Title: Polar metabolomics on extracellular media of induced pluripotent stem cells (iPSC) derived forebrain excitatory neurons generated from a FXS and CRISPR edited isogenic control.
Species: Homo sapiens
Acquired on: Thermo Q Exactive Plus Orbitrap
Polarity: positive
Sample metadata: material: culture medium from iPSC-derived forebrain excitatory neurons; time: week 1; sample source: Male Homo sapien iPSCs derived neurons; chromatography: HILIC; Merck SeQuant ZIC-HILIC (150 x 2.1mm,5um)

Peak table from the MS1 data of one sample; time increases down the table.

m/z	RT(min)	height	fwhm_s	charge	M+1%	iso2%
156.138	1.36	3.9e4	48	-	-	-
337.296	1.36	3.8e4	32	-	-	-
73.085	1.36	2.8e4	16	-	-	-
212.139	1.36	2.6e4	15	-	-	-
131.126	1.39	6.1e4	89	-	-	-
118.083	1.41	7.9e4	23	-	-	-
133.097	1.41	4.0e4	64	-	-	-
101.116	1.41	3.9e4	17	-	-	-
71.061	1.41	3.9e4	61	-	-	-
84.064	1.41	3.0e4	22	-	-	-
182.129	1.43	3.8e4	19	-	-	-
214.108	1.43	3.4e4	45	-	-	-
149.060	1.46	3.7e4	13	-	-	-
188.129	1.46	3.2e4	26	-	-	-
85.077	1.48	2.9e5	119	-	-	-
178.036	1.48	4.1e4	70	-	-	-
177.139	1.48	4.1e4	57	-	-	-
194.104	1.48	3.9e4	16	-	-	-
183.078	1.48	3.7e4	26	-	-	-
168.946	1.48	2.9e4	20	-	-	-
83.086	1.48	2.9e4	10	-	-	-
209.013	1.48	2.8e4	17	-	-	-
122.081	1.51	4.8e4	89	-	-	-
211.144	1.51	4.1e4	12	-	-	-
171.138	1.51	4.1e4	22	-	-	-
142.061	1.51	4.0e4	45	-	-	-
193.122	1.51	3.8e4	12	-	-	-
268.104	1.51	3.5e4	17	-	-	-
147.080	1.51	3.4e4	31	-	-	-
272.186	1.51	2.8e4	10	-	-	-
177.066	1.51	2.5e4	10	-	-	-
207.157	1.53	3.3e4	29	-	-	-
164.118	1.53	3.1e4	20	-	-	-
184.064	1.53	2.6e4	15	-	-	-
187.144	1.56	4.1e4	48	-	-	-
159.121	1.56	3.3e4	22	-	-	-
114.075	1.56	2.7e4	26	-	-	-
296.051	1.58	3.8e4	86	-	-	-
156.113	1.58	2.9e4	7	-	-	-
141.051	1.60	3.4e4	23	-	-	-
